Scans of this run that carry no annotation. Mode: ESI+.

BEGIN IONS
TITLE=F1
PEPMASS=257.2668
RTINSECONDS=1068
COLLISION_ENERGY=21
111.0651 1
117.8427 1
195.0124 4
196.0055 1
257.2668 100
END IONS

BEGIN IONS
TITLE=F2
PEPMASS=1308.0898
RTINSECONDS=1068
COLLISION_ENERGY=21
202.0898 100
291.4036 61
695.9594 65
END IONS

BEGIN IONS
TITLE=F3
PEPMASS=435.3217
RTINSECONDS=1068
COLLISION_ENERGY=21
64.9775 36
103.8812 39
225.8377 30
261.9474 36
264.1955 28
272.9080 28
298.2428 31
402.9928 32
424.3174 37
435.3259 100
END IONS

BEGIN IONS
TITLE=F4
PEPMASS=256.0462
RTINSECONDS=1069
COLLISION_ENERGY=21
125.1075 13
157.0792 7
194.0092 59
256.0461 100
END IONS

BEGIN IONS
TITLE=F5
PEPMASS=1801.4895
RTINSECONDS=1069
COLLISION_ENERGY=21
221.8687 70
236.5986 70
246.5879 62
267.3693 68
403.1739 69
625.0421 77
840.7263 63
979.0020 69
1495.8185 91
1540.0768 100
1646.0215 76
END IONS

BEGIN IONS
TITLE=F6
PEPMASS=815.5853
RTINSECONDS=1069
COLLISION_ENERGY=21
153.1383 100
217.8360 50
326.9189 54
383.9468 52
424.7563 48
END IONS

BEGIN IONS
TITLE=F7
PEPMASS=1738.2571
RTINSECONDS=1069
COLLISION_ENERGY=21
199.4872 94
265.9121 91
281.6289 91
332.7238 100
360.8460 100
388.9644 88
534.7051 96
608.4885 86
END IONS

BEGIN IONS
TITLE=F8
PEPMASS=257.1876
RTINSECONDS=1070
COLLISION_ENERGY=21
50.9682 1
88.0758 1
113.0202 1
195.0129 2
196.0053 1
219.9311 1
257.1875 100
END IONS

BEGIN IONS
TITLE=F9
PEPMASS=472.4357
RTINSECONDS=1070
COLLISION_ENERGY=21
90.8881 55
102.1277 100
220.8997 52
392.8053 61
427.8267 55
END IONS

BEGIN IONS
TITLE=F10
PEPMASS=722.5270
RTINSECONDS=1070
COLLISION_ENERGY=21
233.8168 56
332.7885 52
434.7999 57
552.3325 60
559.0984 59
609.3929 100
665.4634 85
END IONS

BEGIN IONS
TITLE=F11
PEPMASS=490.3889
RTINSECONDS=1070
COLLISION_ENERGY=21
100.1122 100
160.8905 45
208.7926 40
378.1902 63
END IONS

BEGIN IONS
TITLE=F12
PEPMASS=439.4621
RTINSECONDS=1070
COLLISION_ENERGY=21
50.0674 100
55.9783 85
87.8823 79
102.1144 74
154.9514 77
END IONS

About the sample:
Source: Homo sapiens; human cytomegalovirus
Acquired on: Thermo Orbitrap Exploris 240
This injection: material: cultured primary fibroblast cells; strain: primary human foreskin fibroblasts (HFF); method: positive mode, reversed phase C18; treatment: HCMV infection with vehicle (water); time: 72 hours post infection; dna synthesis inhibtor: H20 Time
Data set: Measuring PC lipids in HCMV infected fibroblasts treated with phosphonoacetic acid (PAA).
